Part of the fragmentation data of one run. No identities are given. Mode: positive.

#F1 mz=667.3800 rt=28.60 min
223.055; 23 / 271.209; 27 / 272.212; 39 / 279.118; 49 / 280.121; 40 / 283.267; 22 / 335.181; 56 / 336.184; 63 / 434.162; 25 / 453.129; 27 / 454.130; 40 / 509.191; 123 / 510.194; 279 / 565.253; 30 / 566.257; 146 / 621.317; 72 / 622.320; 999

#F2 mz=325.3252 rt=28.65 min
109.063; 211 / 111.148; 143 / 135.132; 46 / 137.158; 111 / 141.132; 49 / 149.180; 78 / 165.214; 206 / 177.148; 80 / 186.054; 32 / 193.177; 120 / 195.234; 52 / 211.225; 122 / 213.265; 42 / 223.198; 35 / 235.223; 71 / 237.163; 74 / 239.193; 49 / 249.294; 38 / 253.293; 41 / 261.290; 30 / 272.242; 43 / 279.298; 75 / 280.282; 624 / 281.133; 61 / 289.245; 377 / 289.861; 49 / 307.383; 999 / 308.253; 80

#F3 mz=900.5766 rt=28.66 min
356.223; 157 / 412.205; 69 / 453.529; 104 / 509.184; 190 / 565.354; 58 / 600.699; 239 / 601.619; 999 / 602.569; 43 / 603.638; 59 / 604.366; 209 / 605.270; 79 / 620.845; 561 / 621.498; 775 / 632.429; 185 / 677.502; 109 / 690.916; 80 / 862.900; 125 / 882.444; 153 / 883.815; 228

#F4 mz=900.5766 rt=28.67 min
281.339; 386 / 325.313; 345 / 378.211; 161 / 389.350; 241 / 487.305; 154 / 565.941; 248 / 566.586; 226 / 567.665; 192 / 599.377; 224 / 601.529; 568 / 603.648; 315 / 604.608; 295 / 607.567; 274 / 615.620; 294 / 621.246; 771 / 622.473; 271 / 635.391; 335 / 657.550; 188 / 771.748; 360 / 785.918; 227 / 802.378; 190 / 813.676; 270 / 842.618; 292 / 844.785; 242 / 862.377; 254 / 870.547; 551 / 882.454; 455 / 883.812; 999

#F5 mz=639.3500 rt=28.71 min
331.134; 46 / 338.031; 24 / 377.095; 21 / 387.197; 43 / 393.091; 46 / 394.094; 68 / 395.095; 65 / 433.159; 72 / 471.127; 21 / 526.189; 114 / 527.192; 233 / 582.252; 233 / 583.255; 999

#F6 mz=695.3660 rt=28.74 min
261.976; 104 / 279.109; 134 / 283.261; 251 / 290.883; 169 / 311.340; 872 / 350.249; 198 / 353.374; 175 / 361.068; 112 / 404.354; 211 / 416.072; 102 / 569.389; 125 / 583.307; 120 / 592.477; 128 / 602.529; 102 / 610.171; 411 / 611.989; 210 / 612.641; 138 / 621.463; 278 / 622.447; 499 / 635.514; 143 / 637.400; 530 / 639.388; 999 / 648.464; 291 / 653.578; 121 / 659.668; 224 / 677.320; 545 / 678.284; 744 / 680.223; 109

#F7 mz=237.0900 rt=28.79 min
116.969; 705 / 134.980; 121 / 152.991; 41 / 195.038; 999 / 237.086; 164

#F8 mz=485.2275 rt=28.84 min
117.011; 93 / 135.118; 22 / 151.053; 48 / 159.082; 41 / 193.044; 34 / 213.166; 42 / 215.146; 126 / 223.055; 263 / 241.065; 29 / 241.198; 40 / 243.177; 34 / 271.209; 229 / 279.118; 313 / 297.129; 86 / 335.181; 130 / 361.101; 69 / 373.101; 124 / 387.153; 29 / 417.164; 117 / 429.164; 999 / 485.229; 828

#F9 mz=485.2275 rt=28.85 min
215.131; 34 / 241.179; 111 / 271.210; 109 / 279.090; 31 / 335.146; 114 / 373.080; 57 / 417.175; 49 / 429.144; 999 / 429.755; 50

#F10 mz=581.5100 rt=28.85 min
147.118; 29 / 239.049; 30 / 295.113; 21 / 337.027; 141 / 393.091; 325 / 469.123; 123 / 525.186; 999

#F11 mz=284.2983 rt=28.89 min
98.116; 46 / 124.073; 39 / 125.135; 35 / 127.037; 33 / 129.166; 64 / 137.174; 40 / 142.095; 50 / 149.170; 42 / 152.192; 59 / 155.114; 46 / 166.172; 52 / 172.223; 757 / 183.024; 46 / 187.166; 80 / 200.240; 38 / 212.197; 47 / 213.238; 35 / 223.083; 126 / 224.203; 45 / 228.224; 59 / 238.294; 69 / 239.204; 137 / 240.289; 60 / 249.283; 257 / 252.301; 193 / 265.275; 52 / 266.260; 999 / 267.248; 852

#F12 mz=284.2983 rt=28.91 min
95.120; 34 / 96.117; 40 / 112.082; 27 / 121.065; 34 / 132.100; 21 / 139.160; 26 / 153.148; 23 / 154.125; 27 / 165.185; 25 / 187.105; 42 / 191.236; 27 / 194.178; 25 / 218.182; 40 / 222.970; 139 / 224.275; 84 / 225.204; 42 / 227.198; 84 / 228.179; 120 / 229.100; 48 / 239.269; 68 / 240.241; 31 / 247.303; 92 / 248.313; 298 / 249.243; 249 / 252.256; 88 / 252.887; 31 / 266.217; 999 / 267.293; 600

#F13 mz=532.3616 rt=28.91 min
319.113; 22 / 375.176; 969 / 431.239; 999 / 487.302; 431 / 532.360; 77

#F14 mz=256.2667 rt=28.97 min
119.004; 52 / 126.142; 111 / 140.099; 40 / 141.123; 56 / 144.176; 43 / 150.138; 43 / 152.992; 34 / 155.070; 64 / 156.119; 31 / 168.141; 29 / 175.178; 101 / 188.180; 140 / 192.103; 116 / 195.188; 73 / 202.223; 46 / 206.220; 116 / 207.162; 34 / 210.241; 109 / 211.035; 87 / 220.201; 183 / 221.238; 43 / 224.281; 109 / 228.282; 40 / 236.023; 27 / 238.182; 999 / 239.140; 493 / 247.236; 45 / 256.267; 307

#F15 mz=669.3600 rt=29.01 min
331.134; 185 / 332.138; 130 / 369.187; 106 / 370.190; 84 / 377.095; 118 / 378.099; 78 / 387.197; 400 / 388.201; 475 / 433.159; 626 / 434.162; 660 / 528.205; 27 / 583.265; 70 / 584.269; 296 / 622.320; 42 / 639.326; 91 / 640.332; 999 / 669.357; 228

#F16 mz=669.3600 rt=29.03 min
388.202; 21 / 433.190; 52 / 434.198; 68 / 584.306; 54 / 613.341; 50 / 623.383; 25 / 624.375; 122 / 639.587; 112 / 640.379; 999

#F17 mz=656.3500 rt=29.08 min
278.313; 22 / 296.249; 45 / 302.309; 21 / 541.600; 31 / 600.256; 33 / 611.418; 376 / 638.547; 126 / 639.384; 999 / 640.204; 34

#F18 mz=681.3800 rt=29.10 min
195.163; 186 / 244.921; 60 / 249.178; 145 / 311.340; 454 / 325.243; 182 / 341.255; 80 / 346.972; 74 / 369.359; 53 / 377.378; 109 / 440.161; 89 / 491.226; 72 / 548.700; 80 / 565.501; 94 / 596.530; 56 / 622.325; 999 / 623.482; 292 / 625.352; 432 / 644.357; 103 / 645.217; 54 / 646.923; 154 / 649.429; 114 / 650.339; 94 / 658.576; 133 / 660.065; 137 / 663.043; 52 / 663.675; 317 / 664.392; 236 / 672.899; 368

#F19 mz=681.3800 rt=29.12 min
195.073; 146 / 221.094; 92 / 231.200; 69 / 251.773; 123 / 262.068; 109 / 312.272; 97 / 314.111; 106 / 360.326; 118 / 527.447; 70 / 540.447; 77 / 565.333; 257 / 587.649; 69 / 596.636; 141 / 620.107; 105 / 622.379; 999 / 623.346; 225 / 625.393; 355 / 628.290; 139 / 636.409; 180 / 646.353; 95 / 649.333; 136 / 657.019; 143 / 658.637; 153 / 662.285; 91 / 663.556; 541 / 664.420; 110 / 669.799; 199 / 672.598; 330

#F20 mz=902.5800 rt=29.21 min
238.250; 47 / 365.282; 44 / 601.539; 74 / 603.614; 999 / 604.259; 46 / 605.615; 76 / 621.155; 78 / 622.709; 89 / 624.186; 52 / 641.554; 73 / 660.544; 40 / 665.519; 62 / 666.607; 44 / 684.528; 58 / 697.109; 50 / 732.533; 42 / 734.615; 41 / 773.392; 45 / 818.191; 71 / 820.341; 58 / 845.550; 67 / 846.667; 112 / 848.782; 105 / 857.785; 64 / 858.803; 60 / 871.625; 65 / 884.755; 239 / 886.046; 139

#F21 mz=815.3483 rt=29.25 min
116.969; 271 / 130.853; 26 / 142.113; 26 / 150.828; 23 / 184.075; 136 / 195.038; 999 / 254.283; 24 / 276.132; 26 / 291.149; 26 / 311.301; 40 / 314.962; 33 / 408.320; 31 / 452.239; 31 / 479.125; 28 / 771.926; 34

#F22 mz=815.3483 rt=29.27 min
194.913; 999 / 261.078; 24 / 291.200; 24 / 429.424; 42 / 517.734; 45 / 537.058; 30 / 545.677; 23 / 555.625; 22 / 558.545; 62 / 559.500; 50 / 560.449; 72 / 571.484; 28 / 572.533; 40 / 573.539; 60 / 600.214; 36 / 648.571; 27 / 664.302; 29 / 726.309; 23 / 730.386; 37 / 743.352; 43 / 748.643; 73 / 749.519; 24 / 753.292; 38 / 759.469; 34 / 761.560; 32 / 780.594; 56 / 797.382; 128 / 798.317; 59

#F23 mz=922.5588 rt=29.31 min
285.197; 191 / 370.107; 154 / 428.216; 188 / 443.261; 215 / 487.286; 153 / 550.518; 318 / 603.513; 186 / 619.296; 147 / 624.583; 137 / 639.702; 138 / 642.575; 148 / 643.433; 354 / 651.496; 170 / 655.554; 239 / 780.715; 175 / 788.570; 170 / 817.708; 195 / 820.182; 139 / 835.510; 222 / 838.246; 217 / 840.728; 183 / 850.829; 523 / 864.640; 207 / 873.647; 249 / 886.862; 150 / 904.703; 740 / 905.651; 999 / 906.442; 231

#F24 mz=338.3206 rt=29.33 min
114.009; 35 / 128.144; 49 / 149.062; 58 / 163.077; 43 / 170.156; 40 / 191.132; 49 / 195.147; 48 / 212.068; 127 / 221.208; 36 / 224.280; 41 / 226.108; 108 / 227.088; 54 / 228.023; 64 / 236.233; 47 / 246.290; 58 / 249.238; 41 / 254.157; 79 / 255.270; 48 / 268.253; 89 / 282.268; 88 / 285.228; 35 / 294.245; 54 / 297.216; 46 / 302.322; 83 / 303.307; 475 / 306.152; 40 / 320.264; 999 / 321.236; 992

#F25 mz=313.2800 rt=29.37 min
83.107; 193 / 95.057; 214 / 97.075; 156 / 109.105; 193 / 111.090; 69 / 117.118; 33 / 123.090; 194 / 125.049; 74 / 137.077; 118 / 139.145; 24 / 151.090; 66 / 165.130; 33 / 200.220; 32 / 201.179; 73 / 205.143; 36 / 211.214; 28 / 221.234; 130 / 239.167; 661 / 241.266; 36 / 253.303; 129 / 257.198; 999 / 257.932; 38 / 263.259; 34 / 267.226; 41 / 271.248; 31 / 281.276; 153 / 295.287; 180 / 304.358; 54

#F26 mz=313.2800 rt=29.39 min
83.079; 185 / 85.087; 94 / 95.086; 241 / 109.098; 240 / 117.079; 21 / 123.095; 184 / 125.047; 81 / 137.102; 140 / 149.047; 30 / 151.088; 69 / 165.157; 54 / 179.166; 23 / 183.134; 24 / 200.117; 38 / 201.174; 85 / 221.223; 149 / 239.234; 773 / 241.172; 53 / 253.270; 120 / 257.231; 999 / 267.336; 24 / 271.227; 22 / 281.235; 163 / 295.287; 230 / 296.304; 51 / 304.128; 37 / 304.765; 41 / 313.277; 99

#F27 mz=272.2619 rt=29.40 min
98.976; 523 / 116.969; 523 / 128.170; 330 / 158.155; 545 / 159.159; 999 / 168.008; 801 / 168.912; 294 / 185.078; 305 / 216.147; 623 / 254.285; 277

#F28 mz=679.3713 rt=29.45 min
217.192; 100 / 291.187; 259 / 301.337; 121 / 311.350; 315 / 335.182; 176 / 351.221; 178 / 367.454; 134 / 393.709; 189 / 397.108; 137 / 411.397; 242 / 438.367; 123 / 507.475; 134 / 527.771; 136 / 556.531; 153 / 571.370; 117 / 575.665; 181 / 598.020; 200 / 605.775; 105 / 616.669; 162 / 621.520; 133 / 622.229; 107 / 623.455; 372 / 635.353; 217 / 649.795; 162 / 656.078; 274 / 660.510; 126 / 661.952; 570 / 662.588; 999

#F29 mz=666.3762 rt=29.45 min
215.146; 27 / 223.054; 34 / 271.209; 70 / 279.118; 85 / 335.181; 111 / 433.159; 48 / 453.128; 65 / 509.191; 376 / 565.255; 156 / 621.318; 999

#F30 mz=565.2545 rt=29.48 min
215.130; 48 / 241.262; 33 / 271.229; 116 / 279.176; 58 / 281.268; 39 / 309.303; 55 / 335.163; 148 / 453.163; 85 / 509.193; 999 / 509.831; 40 / 547.571; 37

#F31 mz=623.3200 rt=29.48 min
133.103; 27 / 147.118; 289 / 148.122; 169 / 161.134; 32 / 189.166; 56 / 190.169; 42 / 223.055; 53 / 224.058; 31 / 239.050; 60 / 240.053; 40 / 245.000; 249 / 246.004; 67 / 247.004; 33 / 279.118; 22 / 280.121; 24 / 295.113; 46 / 296.116; 43 / 321.032; 83 / 322.035; 66 / 323.038; 22 / 377.095; 124 / 378.099; 150 / 379.100; 38 / 433.159; 530 / 434.162; 894 / 435.165; 389 / 566.253; 25 / 623.324; 999

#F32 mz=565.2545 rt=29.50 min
215.137; 43 / 241.148; 38 / 271.173; 102 / 279.071; 47 / 281.246; 46 / 309.365; 50 / 335.206; 165 / 453.115; 69 / 509.214; 999 / 510.063; 23 / 547.559; 30

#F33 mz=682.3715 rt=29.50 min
525.186; 44 / 526.188; 112 / 581.250; 196 / 582.253; 999 / 637.314; 39 / 638.316; 723 / 667.204; 23

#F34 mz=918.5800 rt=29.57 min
193.013; 22 / 280.295; 48 / 283.287; 212 / 311.241; 110 / 415.380; 38 / 425.390; 26 / 469.548; 25 / 493.584; 22 / 496.266; 28 / 529.293; 23 / 531.646; 31 / 558.311; 22 / 581.317; 44 / 582.186; 36 / 583.214; 52 / 588.545; 33 / 622.351; 30 / 637.544; 545 / 638.321; 999 / 639.374; 656 / 699.223; 23 / 776.729; 26 / 807.402; 51 / 837.789; 42 / 860.464; 46 / 883.572; 87 / 901.500; 140 / 909.297; 49

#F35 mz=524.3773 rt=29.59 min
184.004; 412 / 239.024; 25 / 413.021; 21 / 469.084; 999 / 469.741; 31 / 506.356; 398 / 507.384; 68

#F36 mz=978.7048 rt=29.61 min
283.248; 809 / 309.218; 21 / 327.383; 37 / 353.279; 22 / 415.348; 90 / 459.499; 32 / 679.502; 48 / 917.620; 27 / 961.139; 164 / 961.757; 999

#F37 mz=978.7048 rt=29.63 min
283.248; 850 / 284.018; 25 / 327.371; 47 / 415.347; 55 / 679.493; 51 / 873.710; 28 / 917.780; 26 / 960.927; 109 / 961.729; 999

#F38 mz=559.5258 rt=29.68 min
280.263; 444 / 311.378; 27 / 367.421; 23 / 402.479; 72 / 433.271; 24 / 441.674; 21 / 504.447; 27 / 507.667; 28 / 524.513; 255 / 525.658; 51 / 541.623; 30 / 542.640; 999 / 543.351; 22

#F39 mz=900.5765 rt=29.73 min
271.160; 165 / 280.289; 104 / 337.283; 192 / 412.063; 109 / 484.582; 159 / 509.330; 330 / 532.468; 117 / 565.497; 189 / 598.475; 110 / 601.735; 842 / 602.467; 116 / 603.591; 380 / 621.394; 999 / 622.510; 170 / 632.403; 110 / 672.860; 166 / 694.302; 103 / 705.309; 110 / 766.993; 164 / 773.760; 146 / 840.750; 98 / 844.615; 682 / 857.265; 168 / 864.634; 188 / 865.893; 133 / 883.107; 280 / 883.939; 744 / 900.568; 823

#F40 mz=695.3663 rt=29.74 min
175.179; 151 / 204.207; 102 / 233.045; 341 / 241.852; 157 / 270.725; 180 / 311.239; 999 / 312.292; 150 / 329.000; 230 / 349.223; 100 / 350.095; 83 / 356.683; 68 / 357.697; 94 / 387.350; 153 / 407.493; 157 / 416.023; 153 / 433.258; 78 / 474.368; 139 / 503.326; 136 / 523.434; 122 / 524.462; 89 / 590.556; 139 / 610.386; 149 / 651.365; 102 / 674.997; 131 / 677.365; 335 / 678.270; 769 / 683.870; 651 / 686.427; 450

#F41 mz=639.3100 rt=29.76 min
147.119; 22 / 240.054; 20 / 331.135; 121 / 337.028; 43 / 338.030; 42 / 339.033; 36 / 369.188; 36 / 377.096; 38 / 387.197; 73 / 393.091; 69 / 394.094; 112 / 395.096; 112 / 433.159; 117 / 470.125; 44 / 471.131; 38 / 525.187; 25 / 526.189; 176 / 527.193; 305 / 581.250; 23 / 582.253; 267 / 583.256; 999 / 639.320; 121

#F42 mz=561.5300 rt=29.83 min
237.228; 39 / 251.234; 22 / 255.268; 53 / 263.321; 30 / 266.284; 26 / 280.324; 129 / 282.292; 57 / 311.266; 32 / 333.243; 34 / 359.276; 22 / 413.402; 24 / 417.399; 39 / 418.441; 52 / 456.862; 26 / 488.261; 28 / 489.426; 26 / 503.385; 49 / 505.177; 54 / 509.694; 33 / 515.529; 25 / 516.359; 22 / 517.399; 36 / 525.528; 52 / 526.535; 346 / 527.613; 36 / 543.506; 251 / 544.525; 999 / 545.282; 24

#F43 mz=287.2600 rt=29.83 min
97.006; 41 / 98.985; 49 / 111.022; 21 / 125.001; 71 / 160.978; 98 / 162.975; 48 / 177.070; 999 / 222.972; 37 / 224.968; 85 / 231.178; 21

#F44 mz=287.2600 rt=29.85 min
124.099; 46 / 124.967; 40 / 133.011; 33 / 135.055; 53 / 149.136; 65 / 161.201; 63 / 163.161; 75 / 177.040; 652 / 185.153; 32 / 187.107; 35 / 189.139; 52 / 191.169; 32 / 197.113; 27 / 203.141; 34 / 205.139; 55 / 213.171; 145 / 215.153; 76 / 224.985; 84 / 227.207; 112 / 229.254; 61 / 231.164; 201 / 231.888; 35 / 241.144; 104 / 244.164; 95 / 255.233; 67 / 259.177; 272 / 269.328; 999 / 270.113; 47

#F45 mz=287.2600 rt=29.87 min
123.147; 38 / 125.161; 30 / 161.172; 38 / 170.157; 35 / 171.115; 50 / 172.154; 34 / 175.130; 135 / 177.074; 638 / 187.228; 60 / 191.209; 56 / 193.111; 57 / 199.227; 108 / 201.132; 42 / 203.249; 33 / 205.153; 226 / 213.106; 111 / 215.190; 123 / 223.013; 52 / 224.994; 136 / 229.282; 35 / 231.174; 263 / 240.235; 33 / 245.250; 242 / 255.260; 98 / 259.219; 247 / 269.237; 999 / 270.145; 65 / 271.028; 42

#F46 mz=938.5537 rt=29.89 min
283.181; 103 / 284.087; 100 / 300.040; 189 / 470.208; 117 / 609.185; 106 / 636.283; 77 / 638.449; 137 / 652.686; 99 / 659.350; 999 / 660.360; 329 / 668.351; 158 / 682.330; 87 / 720.146; 113 / 732.352; 122 / 766.592; 110 / 775.716; 88 / 780.613; 150 / 832.630; 96 / 833.531; 218 / 835.258; 91 / 852.411; 114 / 853.286; 77 / 875.717; 92 / 877.198; 138 / 902.393; 295 / 920.578; 500 / 921.637; 656 / 922.858; 105

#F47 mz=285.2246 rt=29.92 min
123.071; 953 / 147.018; 477 / 155.164; 230 / 159.155; 62 / 169.184; 157 / 171.135; 51 / 172.131; 53 / 173.218; 64 / 183.100; 102 / 185.091; 103 / 187.146; 140 / 189.132; 223 / 197.132; 607 / 201.140; 57 / 203.095; 241 / 211.084; 350 / 213.146; 287 / 222.972; 63 / 225.150; 999 / 227.219; 50 / 229.188; 232 / 239.235; 53 / 243.148; 766 / 249.282; 90 / 253.201; 494 / 266.309; 72 / 267.172; 833 / 268.105; 59

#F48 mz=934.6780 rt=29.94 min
283.264; 848 / 327.343; 44 / 353.286; 27 / 415.294; 60 / 459.457; 21 / 635.452; 33 / 873.674; 28 / 916.974; 122 / 917.713; 999

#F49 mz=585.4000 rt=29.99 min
133.087; 89 / 163.113; 42 / 164.117; 28 / 177.114; 33 / 219.177; 839 / 220.180; 999 / 221.183; 402 / 311.297; 63

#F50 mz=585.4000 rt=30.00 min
219.183; 817 / 220.169; 999 / 221.147; 440 / 311.330; 25 / 456.231; 30 / 511.259; 22 / 512.377; 39 / 567.567; 89 / 568.508; 256

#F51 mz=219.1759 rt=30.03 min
85.100; 80 / 95.097; 113 / 107.126; 398 / 121.115; 163 / 122.080; 29 / 123.162; 89 / 133.069; 49 / 137.181; 273 / 141.074; 130 / 149.180; 910 / 163.209; 999 / 177.206; 206 / 191.142; 52 / 203.215; 746

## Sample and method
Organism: Mus musculus
Acquired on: LTQ Orbitrap Velos
Preparation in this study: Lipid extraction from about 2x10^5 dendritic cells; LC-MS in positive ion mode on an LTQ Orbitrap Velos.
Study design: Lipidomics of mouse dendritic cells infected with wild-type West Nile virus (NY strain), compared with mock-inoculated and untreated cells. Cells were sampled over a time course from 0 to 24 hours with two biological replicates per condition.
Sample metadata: material: dendritic cells; treatment: mock inoculum; time: 24 h; method: lipidomics, positive mode, LTQ Orbitrap Velos
Project: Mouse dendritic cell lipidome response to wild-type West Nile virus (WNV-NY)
